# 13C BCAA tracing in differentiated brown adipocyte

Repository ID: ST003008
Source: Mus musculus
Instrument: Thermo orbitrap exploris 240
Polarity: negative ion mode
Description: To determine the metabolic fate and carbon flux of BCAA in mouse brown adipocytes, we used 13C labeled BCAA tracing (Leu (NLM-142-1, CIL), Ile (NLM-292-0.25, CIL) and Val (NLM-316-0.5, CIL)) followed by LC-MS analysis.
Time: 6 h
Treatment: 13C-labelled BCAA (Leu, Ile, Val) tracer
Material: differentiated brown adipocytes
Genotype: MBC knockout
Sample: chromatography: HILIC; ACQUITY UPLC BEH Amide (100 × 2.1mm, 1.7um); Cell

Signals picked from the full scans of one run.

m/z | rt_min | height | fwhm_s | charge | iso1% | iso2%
231.0874 | 2.15 | 9.3e4 | 9 | - | - | -
84.0091 | 2.15 | 8.7e4 | 17 | - | - | -
234.0078 | 2.15 | 8.7e4 | 7 | - | - | -
227.1289 | 2.15 | 8.7e4 | 20 | - | - | -
345.0911 | 2.15 | 8.4e4 | 25 | - | - | -
96.0091 | 2.15 | 7.0e4 | 21 | - | - | -
478.9344 | 2.15 | 6.7e4 | 12 | - | - | -
510.2921 | 2.15 | 6.4e4 | 16 | - | - | -
114.9364 | 2.15 | 6.3e4 | 9 | - | - | -
151.0652 | 2.16 | 4.2e5 | 16 | 1 | 15 | -
227.2018 | 2.16 | 3.6e5 | 20 | - | - | -
373.2957 | 2.16 | 3.1e5 | 10 | 1 | 22 | -
121.0885 | 2.16 | 2.8e5 | 13 | - | - | -
107.0503 | 2.16 | 1.7e5 | 32 | - | - | -
336.9100 | 2.16 | 1.4e5 | 13 | - | - | -
173.0819 | 2.16 | 1.3e5 | 25 | - | - | -
206.0206 | 2.16 | 1.3e5 | 63 | - | - | -
223.0462 | 2.16 | 1.2e5 | 14 | - | - | -
167.0351 | 2.16 | 1.1e5 | 22 | - | - | -
352.9376 | 2.16 | 1.1e5 | 18 | - | - | -
222.9533 | 2.16 | 8.1e4 | 33 | - | - | -
105.0193 | 2.16 | 7.8e4 | 9 | - | - | -
200.0023 | 2.16 | 7.4e4 | 9 | - | - | -
127.0151 | 2.16 | 7.2e4 | 21 | - | - | -
226.0293 | 2.16 | 7.0e4 | 22 | - | - | -
166.0590 | 2.16 | 7.0e4 | 23 | - | - | -
153.0655 | 2.17 | 5.6e5 | 19 | - | - | -
151.0581 | 2.17 | 4.0e5 | 8 | - | - | -
365.1173 | 2.17 | 2.6e5 | 19 | - | - | -
199.1706 | 2.17 | 2.3e5 | 20 | - | - | -
319.0105 | 2.17 | 2.2e5 | 15 | - | - | -
171.1391 | 2.17 | 2.1e5 | 23 | - | - | -
327.1299 | 2.17 | 1.7e5 | 15 | - | - | -
234.0985 | 2.17 | 1.6e5 | 15 | - | - | -
237.0073 | 2.17 | 1.5e5 | 15 | - | - | -
238.0934 | 2.17 | 1.5e5 | 15 | - | - | -
103.0401 | 2.17 | 1.2e5 | 17 | - | - | -
294.1197 | 2.17 | 1.2e5 | 15 | - | - | -
227.1654 | 2.17 | 1.0e5 | 16 | - | - | -
474.9650 | 2.17 | 9.8e4 | 15 | - | - | -
213.0770 | 2.17 | 9.7e4 | 30 | - | - | -
197.0124 | 2.17 | 9.2e4 | 10 | - | - | -
337.0239 | 2.17 | 8.1e4 | 8 | - | - | -
197.9939 | 2.17 | 7.0e4 | 5 | - | - | -
375.8938 | 2.17 | 6.6e4 | 9 | - | - | -
157.1234 | 2.19 | 3.2e5 | 24 | - | - | -
159.1027 | 2.19 | 1.9e5 | 19 | - | - | -
195.0140 | 2.19 | 1.1e5 | 12 | - | - | -
226.0127 | 2.19 | 1.0e5 | 21 | - | - | -
338.9638 | 2.19 | 1.0e5 | 23 | - | - | -
163.0612 | 2.19 | 9.2e4 | 13 | - | - | -
184.9381 | 2.19 | 6.8e4 | 68 | - | - | -
259.0437 | 2.19 | 6.8e4 | 5 | - | - | -
278.9977 | 2.19 | 6.3e4 | 10 | - | - | -
156.9908 | 2.20 | 4.0e5 | 49 | - | - | -
202.0709 | 2.20 | 2.9e5 | 20 | - | - | -
214.0490 | 2.20 | 2.2e5 | 6 | - | - | -
145.0871 | 2.20 | 1.5e5 | 24 | - | - | -
202.0898 | 2.20 | 1.2e5 | 25 | - | - | -
305.0234 | 2.20 | 9.7e4 | 31 | - | - | -
216.0459 | 2.20 | 9.1e4 | 4 | - | - | -
332.0594 | 2.20 | 8.9e4 | 7 | - | - | -
169.0274 | 2.20 | 8.2e4 | 9 | - | - | -
303.0856 | 2.20 | 7.8e4 | 4 | - | - | -
143.1079 | 2.20 | 6.5e4 | 12 | - | - | -
208.9346 | 2.22 | 1.0e5 | 9 | - | - | -
309.0707 | 2.22 | 8.8e4 | 13 | - | - | -
311.9018 | 2.22 | 7.8e4 | 23 | - | - | -
171.0018 | 2.23 | 3.2e5 | 8 | - | - | -
99.0087 | 2.23 | 2.3e5 | 3 | - | - | -
119.0171 | 2.23 | 2.0e5 | 52 | - | - | -
118.9696 | 2.23 | 9.4e4 | 18 | - | - | -
180.0303 | 2.23 | 9.3e4 | 22 | - | - | -
282.0865 | 2.23 | 7.5e4 | 11 | - | - | -
270.0747 | 2.23 | 7.2e4 | 11 | - | - | -
306.1310 | 2.25 | 4.3e5 | 14 | - | - | -
228.0282 | 2.25 | 2.2e5 | 24 | - | - | -
335.0034 | 2.25 | 8.1e4 | 5 | - | - | -
146.9660 | 2.26 | 1.0e6 | 3 | - | - | -
253.0001 | 2.26 | 6.2e5 | 8 | - | - | -
171.9966 | 2.26 | 4.0e5 | 7 | - | - | -
228.9556 | 2.26 | 2.5e5 | 7 | - | - | -
116.9725 | 2.26 | 2.4e5 | 21 | - | - | -
271.0592 | 2.26 | 1.8e5 | 14 | - | - | -
96.9600 | 2.26 | 1.6e5 | 11 | - | - | -
113.9912 | 2.26 | 1.6e5 | 6 | - | - | -
288.0921 | 2.26 | 1.3e5 | 14 | - | - | -
230.9525 | 2.26 | 9.4e4 | 5 | - | - | -
255.9746 | 2.27 | 7.9e5 | 8 | - | - | -
364.9827 | 2.27 | 1.7e5 | 5 | - | - | -
182.9887 | 2.27 | 1.7e5 | 41 | - | - | -
271.9487 | 2.27 | 1.3e5 | 8 | - | - | -
126.9051 | 2.27 | 8.7e4 | 38 | - | - | -
273.0563 | 2.27 | 6.4e4 | 13 | - | - | -
179.9890 | 2.29 | 5.6e5 | 66 | - | - | -
191.0133 | 2.29 | 5.6e5 | 10 | - | - | -
180.0383 | 2.29 | 3.5e5 | 36 | - | - | -
99.0087 | 2.29 | 2.1e5 | 4 | - | - | -
228.0708 | 2.29 | 2.0e5 | 14 | - | - | -
340.9517 | 2.29 | 1.1e5 | 10 | - | - | -
198.9804 | 2.29 | 9.0e4 | 7 | - | - | -
202.0941 | 2.29 | 7.5e4 | 9 | - | - | -
170.9858 | 2.29 | 6.4e4 | 7 | - | - | -
143.9915 | 2.30 | 3.1e5 | 21 | - | - | -
73.0295 | 2.32 | 3.3e5 | 94 | - | - | -
447.3803 | 2.32 | 1.3e5 | 5 | - | - | -
245.1144 | 2.32 | 1.1e5 | 16 | - | - | -
423.3360 | 2.32 | 6.7e4 | 6 | - | - | -
287.0887 | 2.33 | 9.6e5 | 14 | - | - | -
235.0824 | 2.33 | 3.9e5 | 16 | 1 | 13 | -
444.4059 | 2.33 | 3.6e5 | 7 | 1 | 28 | -
295.1036 | 2.33 | 2.6e5 | 14 | 1 | 14 | -
235.9738 | 2.33 | 9.6e4 | 24 | - | - | -
420.3613 | 2.33 | 7.1e4 | 8 | - | - | -
261.0382 | 2.34 | 2.5e5 | 20 | 1 | 12 | -
357.0824 | 2.34 | 1.2e5 | 18 | - | - | -
450.3549 | 2.34 | 1.1e5 | 6 | - | - | -
328.1253 | 2.36 | 2.0e5 | 14 | - | - | -
349.1038 | 2.36 | 2.0e5 | 8 | 1 | 21 | -
87.0451 | 2.36 | 2.0e5 | 5 | - | - | -
99.0087 | 2.36 | 1.6e5 | 8 | - | - | -
212.0413 | 2.36 | 1.2e5 | 9 | - | - | -
300.0809 | 2.36 | 9.9e4 | 15 | - | - | -
325.1507 | 2.37 | 5.2e5 | 18 | 1 | 13 | -
185.0222 | 2.37 | 3.2e5 | 10 | - | - | -
301.1062 | 2.37 | 2.0e5 | 15 | - | - | -
298.0782 | 2.37 | 1.9e5 | 13 | - | - | -
166.0146 | 2.37 | 1.3e5 | 42 | - | - | -
236.9934 | 2.37 | 9.7e4 | 26 | - | - | -
187.0193 | 2.37 | 9.4e4 | 10 | - | - | -
264.0127 | 2.38 | 1.3e5 | 21 | - | - | -
271.0825 | 2.38 | 1.1e5 | 7 | - | - | -
121.0324 | 2.38 | 8.8e4 | 8 | - | - | -
351.2205 | 2.38 | 6.9e4 | 23 | - | - | -
316.0359 | 2.38 | 6.5e4 | 19 | - | - | -
178.9881 | 2.40 | 1.8e5 | 13 | - | - | -
219.0065 | 2.40 | 1.1e5 | 17 | - | - | -
285.0358 | 2.41 | 8.4e4 | 16 | - | - | -
231.0988 | 2.41 | 8.0e4 | 17 | - | - | -
299.0774 | 2.43 | 6.0e5 | 17 | - | - | -
219.9897 | 2.43 | 1.2e5 | 11 | - | - | -
206.0071 | 2.44 | 2.7e5 | 13 | - | - | -
205.0829 | 2.44 | 6.8e4 | 11 | - | - | -
94.9808 | 2.45 | 6.5e5 | 10 | - | - | -
265.0479 | 2.45 | 1.4e5 | 11 | - | - | -
193.0719 | 2.45 | 1.3e5 | 10 | - | - | -
241.0598 | 2.45 | 6.8e4 | 14 | - | - | -
255.0472 | 2.47 | 2.7e5 | 30 | - | - | -
211.0282 | 2.47 | 2.0e5 | 12 | - | - | -
217.0175 | 2.47 | 1.3e5 | 16 | - | - | -
167.9972 | 2.47 | 9.6e4 | 10 | - | - | -
268.0789 | 2.47 | 8.3e4 | 13 | - | - | -
180.9852 | 2.47 | 6.8e4 | 11 | - | - | -
180.0336 | 2.48 | 8.9e5 | 12 | 1 | 8 | 5
182.0403 | 2.48 | 6.4e5 | 11 | - | - | -
225.0980 | 2.48 | 2.3e5 | 12 | - | - | -
181.0176 | 2.48 | 1.2e5 | 10 | - | - | -
268.0214 | 2.49 | 2.0e5 | 19 | - | - | -
253.0930 | 2.49 | 1.9e5 | 12 | - | - | -
181.0004 | 2.49 | 1.5e5 | 30 | - | - | -
229.0485 | 2.49 | 6.8e4 | 11 | - | - | -
171.9864 | 2.52 | 9.7e5 | 3 | - | - | -
114.9948 | 2.52 | 1.3e5 | 26 | - | - | -
135.0664 | 2.52 | 8.6e4 | 11 | - | - | -
231.0276 | 2.53 | 3.7e5 | 11 | - | - | -
450.3588 | 2.53 | 1.3e5 | 4 | - | - | -
456.3078 | 2.53 | 1.3e5 | 3 | - | - | -
97.0407 | 2.53 | 1.1e5 | 12 | - | - | -
242.1763 | 2.55 | 8.1e5 | 9 | 1 | 13 | -
165.0193 | 2.55 | 6.8e5 | 12 | 1 | 9 | -
113.9914 | 2.55 | 2.3e5 | 26 | - | - | -
90.0184 | 2.56 | 3.5e5 | 4 | - | - | -
401.2404 | 2.56 | 1.9e5 | 17 | - | - | -
161.9137 | 2.56 | 1.1e5 | 34 | - | - | -
332.8954 | 2.56 | 7.3e4 | 29 | - | - | -
280.0675 | 2.58 | 2.8e5 | 18 | - | - | -
79.9573 | 2.58 | 1.4e5 | 4 | - | - | -
227.0927 | 2.58 | 7.2e4 | 19 | - | - | -
247.9176 | 2.58 | 6.7e4 | 16 | - | - | -
289.0332 | 2.59 | 2.3e5 | 7 | - | - | -
298.9627 | 2.59 | 7.2e4 | 9 | - | - | -
339.9425 | 2.59 | 7.2e4 | 23 | - | - | -
290.9691 | 2.59 | 6.9e4 | 15 | - | - | -
498.2896 | 2.61 | 2.6e5 | 16 | 1 | 31 | -
478.3176 | 2.61 | 2.6e5 | 3 | - | - | -
270.0885 | 2.61 | 1.3e5 | 11 | - | - | -
510.2919 | 2.61 | 1.2e5 | 16 | - | - | -
111.9473 | 2.61 | 9.6e4 | 69 | - | - | -
201.0071 | 2.61 | 7.3e4 | 19 | - | - | -
426.2608 | 2.61 | 6.6e4 | 11 | - | - | -
202.0723 | 2.62 | 8.1e5 | 10 | - | - | -
162.9400 | 2.62 | 2.3e5 | 26 | - | - | -
202.0934 | 2.62 | 2.0e5 | 11 | - | - | -
130.0137 | 2.62 | 1.8e5 | 30 | - | - | -
316.9214 | 2.62 | 1.8e5 | 23 | - | - | -
202.0661 | 2.62 | 1.5e5 | 12 | - | - | -
202.0630 | 2.62 | 1.5e5 | 5 | - | - | -
384.0981 | 2.62 | 1.3e5 | 16 | - | - | -
341.0403 | 2.62 | 1.0e5 | 21 | - | - | -
339.1293 | 2.62 | 8.0e4 | 21 | - | - | -
338.0416 | 2.62 | 7.6e4 | 24 | - | - | -
200.0499 | 2.62 | 7.5e4 | 14 | - | - | -
417.8725 | 2.62 | 7.1e4 | 9 | - | - | -
263.0411 | 2.62 | 7.0e4 | 19 | - | - | -
259.9901 | 2.62 | 7.0e4 | 17 | - | - | -
222.9643 | 2.64 | 6.1e5 | 19 | - | - | -
203.0743 | 2.64 | 5.1e5 | 17 | - | - | -
322.9789 | 2.64 | 2.2e5 | 18 | - | - | -
278.0520 | 2.64 | 1.7e5 | 21 | - | - | -
225.0435 | 2.64 | 1.6e5 | 16 | - | - | -
195.9455 | 2.64 | 1.5e5 | 19 | - | - | -
238.9384 | 2.64 | 1.3e5 | 17 | - | - | -
275.0458 | 2.64 | 1.1e5 | 29 | - | - | -
201.0709 | 2.64 | 1.0e5 | 19 | - | - | -
214.9789 | 2.64 | 9.6e4 | 17 | - | - | -
323.9162 | 2.64 | 6.4e4 | 14 | - | - | -
247.9847 | 2.65 | 4.2e5 | 17 | - | - | -
203.0861 | 2.65 | 3.2e5 | 21 | - | - | -
231.9436 | 2.65 | 3.1e5 | 35 | - | - | -
285.0105 | 2.65 | 1.9e5 | 18 | - | - | -
307.9420 | 2.65 | 1.8e5 | 17 | - | - | -
391.9821 | 2.65 | 1.2e5 | 18 | - | - | -
736.0064 | 2.65 | 1.1e5 | 17 | - | - | -
207.9535 | 2.65 | 9.5e4 | 27 | - | - | -
196.0909 | 2.65 | 8.9e4 | 8 | - | - | -
364.9631 | 2.65 | 8.9e4 | 18 | - | - | -
335.0876 | 2.65 | 7.9e4 | 8 | - | - | -
167.8366 | 2.65 | 7.4e4 | 13 | - | - | -
407.9561 | 2.65 | 6.4e4 | 17 | - | - | -
90.0188 | 2.66 | 6.0e5 | 17 | - | - | -
509.2887 | 2.66 | 3.7e5 | 20 | - | - | -
133.0781 | 2.66 | 1.4e5 | 21 | - | - | -
255.9684 | 2.66 | 1.4e5 | 21 | - | - | -
293.0419 | 2.66 | 1.3e5 | 12 | - | - | -
124.9840 | 2.66 | 1.3e5 | 26 | - | - | -
87.0302 | 2.66 | 1.2e5 | 9 | - | - | -
86.9884 | 2.66 | 1.0e5 | 16 | - | - | -
392.9192 | 2.66 | 8.5e4 | 16 | - | - | -
305.1357 | 2.66 | 8.2e4 | 17 | - | - | -
323.1979 | 2.66 | 7.7e4 | 16 | - | - | -
80.9652 | 2.66 | 7.6e4 | 29 | - | - | -
86.9667 | 2.66 | 7.1e4 | 17 | - | - | -
283.0421 | 2.66 | 6.9e4 | 9 | - | - | -
263.9589 | 2.66 | 6.6e4 | 17 | - | - | -
212.9807 | 2.68 | 8.3e5 | 20 | 1 | 9 | -
180.0337 | 2.68 | 4.6e5 | 4 | - | - | -
188.9516 | 2.68 | 2.6e5 | 31 | - | - | -
356.1711 | 2.68 | 1.1e5 | 10 | - | - | -
289.9023 | 2.68 | 9.6e4 | 26 | - | - | -
202.0851 | 2.69 | 9.9e5 | 18 | - | - | -
187.9605 | 2.69 | 1.7e5 | 24 | - | - | -
432.9766 | 2.69 | 1.3e5 | 18 | - | - | -
193.0256 | 2.69 | 1.1e5 | 38 | - | - | -
357.9824 | 2.69 | 1.0e5 | 18 | - | - | -
186.0773 | 2.69 | 9.6e4 | 56 | - | - | -
172.9897 | 2.69 | 9.3e4 | 23 | - | - | -
243.8995 | 2.69 | 9.2e4 | 17 | - | - | -
229.9450 | 2.69 | 8.6e4 | 17 | - | - | -
280.9230 | 2.69 | 7.0e4 | 13 | - | - | -
197.0127 | 2.69 | 6.4e4 | 7 | - | - | -
195.0876 | 2.71 | 7.8e5 | 10 | - | - | -
223.0824 | 2.71 | 5.0e5 | 11 | - | - | -
131.0714 | 2.71 | 3.5e5 | 30 | - | - | -
203.0867 | 2.71 | 3.0e5 | 17 | - | - | -
171.0430 | 2.71 | 2.3e5 | 9 | - | - | -
197.0569 | 2.71 | 2.2e5 | 50 | - | - | -
79.9573 | 2.71 | 1.7e5 | 36 | - | - | -
215.0328 | 2.71 | 1.2e5 | 12 | - | - | -
247.0896 | 2.71 | 1.0e5 | 11 | - | - | -
173.0400 | 2.71 | 9.7e4 | 9 | - | - | -
250.0570 | 2.71 | 9.0e4 | 11 | - | - | -
114.9342 | 2.71 | 6.5e4 | 46 | - | - | -
134.0472 | 2.71 | 6.5e4 | 12 | - | - | -
281.9845 | 2.72 | 3.2e5 | 22 | - | - | -
204.9466 | 2.72 | 8.7e4 | 15 | - | - | -
202.0637 | 2.72 | 8.3e4 | 10 | - | - | -
248.0802 | 2.72 | 7.0e4 | 23 | - | - | -
99.0087 | 2.74 | 2.1e5 | 22 | - | - | -
239.0774 | 2.74 | 1.9e5 | 12 | - | - | -
483.2731 | 2.74 | 1.8e5 | 18 | 1 | 43 | -
119.9761 | 2.74 | 1.6e5 | 10 | - | - | -
199.0110 | 2.74 | 1.2e5 | 16 | - | - | -
116.0354 | 2.74 | 9.9e4 | 61 | - | - | -
202.0949 | 2.74 | 8.6e4 | 13 | - | - | -
285.1194 | 2.74 | 7.7e4 | 10 | - | - | -
401.8985 | 2.74 | 7.5e4 | 22 | - | - | -
251.0410 | 2.74 | 6.4e4 | 17 | - | - | -
266.0601 | 2.75 | 3.5e5 | 17 | - | - | -
417.0026 | 2.75 | 2.2e5 | 17 | - | - | -
105.0194 | 2.75 | 2.1e5 | 12 | - | - | -
267.0723 | 2.75 | 2.1e5 | 10 | - | - | -
257.0154 | 2.75 | 1.7e5 | 17 | - | - | -
237.0553 | 2.75 | 1.5e5 | 10 | - | - | -
482.2607 | 2.75 | 1.1e5 | 15 | - | - | -
136.0882 | 2.75 | 7.5e4 | 23 | - | - | -
247.9177 | 2.75 | 7.1e4 | 11 | - | - | -
410.9855 | 2.75 | 6.4e4 | 12 | - | - | -
182.9966 | 2.77 | 2.1e5 | 23 | - | - | -
254.9655 | 2.77 | 2.0e5 | 21 | - | - | -
234.9695 | 2.77 | 9.9e4 | 22 | - | - | -
322.0466 | 2.77 | 6.6e4 | 41 | - | - | -
212.0750 | 2.77 | 6.4e4 | 49 | - | - | -
84.0091 | 2.78 | 4.1e5 | 28 | - | - | -
177.0227 | 2.78 | 3.5e5 | 19 | - | - | -
176.0023 | 2.78 | 1.6e5 | 10 | - | - | -
194.0071 | 2.78 | 7.2e4 | 11 | - | - | -
481.2573 | 2.80 | 4.5e5 | 14 | - | - | -
229.0204 | 2.80 | 2.3e5 | 26 | - | - | -
165.0782 | 2.80 | 2.3e5 | 12 | - | - | -
127.0013 | 2.80 | 2.2e5 | 20 | - | - | -
112.0041 | 2.80 | 1.8e5 | 61 | - | - | -
291.0836 | 2.80 | 7.5e4 | 8 | - | - | -
304.0054 | 2.80 | 7.2e4 | 10 | - | - | -
83.0251 | 2.80 | 7.2e4 | 63 | - | - | -
86.0248 | 2.81 | 2.3e5 | 23 | - | - | -
163.0400 | 2.81 | 1.5e5 | 8 | - | - | -
300.9880 | 2.81 | 1.5e5 | 19 | - | - | -
199.0137 | 2.81 | 1.1e5 | 18 | - | - | -
160.9413 | 2.81 | 9.5e4 | 23 | - | - | -
395.0078 | 2.81 | 6.5e4 | 17 | - | - | -
294.0833 | 2.82 | 7.4e5 | 10 | 1 | 20 | -
262.0570 | 2.82 | 2.0e5 | 26 | - | - | -
87.0166 | 2.82 | 1.7e5 | 20 | - | - | -
272.9931 | 2.82 | 1.4e5 | 8 | - | - | -
323.1074 | 2.82 | 9.6e4 | 16 | - | - | -
206.0671 | 2.82 | 7.4e4 | 10 | - | - | -
87.0259 | 2.82 | 6.3e4 | 6 | - | - | -
144.9674 | 2.84 | 5.3e5 | 26 | - | - | -
87.0115 | 2.84 | 4.5e5 | 11 | - | - | -
244.9981 | 2.84 | 2.6e5 | 16 | - | - | -
179.0350 | 2.84 | 2.0e5 | 7 | - | - | -
162.9399 | 2.84 | 1.9e5 | 27 | - | - | -
218.9887 | 2.84 | 9.6e4 | 12 | - | - | -
226.0206 | 2.84 | 7.2e4 | 31 | - | - | -
366.9609 | 2.84 | 7.0e4 | 9 | - | - | -
177.0405 | 2.85 | 6.6e5 | 11 | - | - | -
242.0438 | 2.85 | 5.0e5 | 10 | 1 | 7 | 29
269.0628 | 2.85 | 4.5e5 | 11 | 1 | 7 | -
237.0617 | 2.85 | 4.1e5 | 21 | - | - | -
114.0197 | 2.87 | 3.4e5 | 12 | - | - | -
279.0100 | 2.87 | 2.2e5 | 17 | - | - | -
147.0663 | 2.87 | 1.7e5 | 20 | - | - | -
113.9913 | 2.87 | 1.1e5 | 8 | - | - | -
240.0362 | 2.88 | 5.4e5 | 50 | - | - | -
315.1395 | 2.88 | 6.7e4 | 11 | - | - | -
389.0077 | 2.88 | 6.3e4 | 17 | - | - | -
159.0299 | 2.90 | 5.9e5 | 7 | - | - | -
251.0151 | 2.90 | 1.6e5 | 15 | - | - | -
184.9858 | 2.90 | 1.1e5 | 28 | - | - | -
312.1302 | 2.90 | 7.7e4 | 8 | - | - | -
228.1607 | 2.91 | 1.0e5 | 8 | - | - | -
122.9758 | 2.92 | 5.7e5 | 22 | - | - | -
418.0689 | 2.92 | 1.1e5 | 11 | - | - | -
203.0325 | 2.92 | 8.1e4 | 13 | - | - | -
182.0129 | 2.92 | 6.7e4 | 8 | - | - | -
112.9874 | 2.94 | 9.5e5 | 5 | - | - | -
307.0299 | 2.94 | 1.1e5 | 7 | - | - | -
289.1018 | 2.94 | 1.0e5 | 21 | - | - | -
283.1037 | 2.95 | 4.7e5 | 11 | - | - | -
179.0350 | 2.95 | 1.4e5 | 4 | 1 | 21 | -
253.0315 | 2.95 | 1.2e5 | 41 | - | - | -
72.0091 | 2.95 | 1.0e5 | 27 | - | - | -
117.0194 | 2.97 | 6.7e5 | 24 | - | - | -
282.0094 | 2.97 | 2.9e5 | 9 | - | - | -
258.0834 | 2.97 | 1.4e5 | 10 | - | - | -
158.0611 | 2.97 | 1.4e5 | 34 | - | - | -
165.0054 | 2.97 | 1.1e5 | 7 | - | - | -
212.0412 | 2.97 | 7.2e4 | 26 | - | - | -
366.9865 | 2.97 | 6.6e4 | 7 | - | - | -
159.0299 | 2.98 | 7.5e5 | 17 | 1 | 8 | -
279.0348 | 2.98 | 1.2e5 | 7 | - | - | -
154.0258 | 2.98 | 9.6e4 | 8 | - | - | -
149.0278 | 2.98 | 6.6e4 | 11 | - | - | -
99.0088 | 2.99 | 4.4e5 | 24 | - | - | -
257.0782 | 2.99 | 2.1e5 | 8 | - | - | -
241.0930 | 2.99 | 1.4e5 | 11 | - | - | -
198.0288 | 2.99 | 9.5e4 | 7 | - | - | -
217.0031 | 3.01 | 9.5e5 | 9 | - | - | -
166.0146 | 3.01 | 1.6e5 | 19 | - | - | -
143.0714 | 3.01 | 1.6e5 | 11 | - | - | -
238.0934 | 3.01 | 1.2e5 | 11 | - | - | -
239.9702 | 3.01 | 9.1e4 | 25 | - | - | -
75.0362 | 3.01 | 6.8e4 | 8 | - | - | -
142.0203 | 3.02 | 1.7e5 | 21 | - | - | -
320.0738 | 3.02 | 1.7e5 | 8 | - | - | -
254.9612 | 3.02 | 1.5e5 | 17 | - | - | -
314.9280 | 3.02 | 1.2e5 | 18 | - | - | -
173.0819 | 3.02 | 1.1e5 | 13 | - | - | -
293.0549 | 3.02 | 1.1e5 | 7 | - | - | -
201.0348 | 3.02 | 6.5e4 | 9 | - | - | -
76.0396 | 3.03 | 7.6e5 | 8 | - | - | -
156.9909 | 3.03 | 3.5e5 | 21 | - | - | -
129.0194 | 3.03 | 2.6e5 | 26 | - | - | -
199.0381 | 3.03 | 1.7e5 | 11 | - | - | -
203.0232 | 3.03 | 1.5e5 | 21 | - | - | -
365.1173 | 3.03 | 1.1e5 | 15 | - | - | -
113.9913 | 3.03 | 9.9e4 | 6 | - | - | -
235.1817 | 3.03 | 9.3e4 | 23 | - | - | -
128.0176 | 3.03 | 8.4e4 | 8 | - | - | -
237.0437 | 3.03 | 7.4e4 | 9 | - | - | -
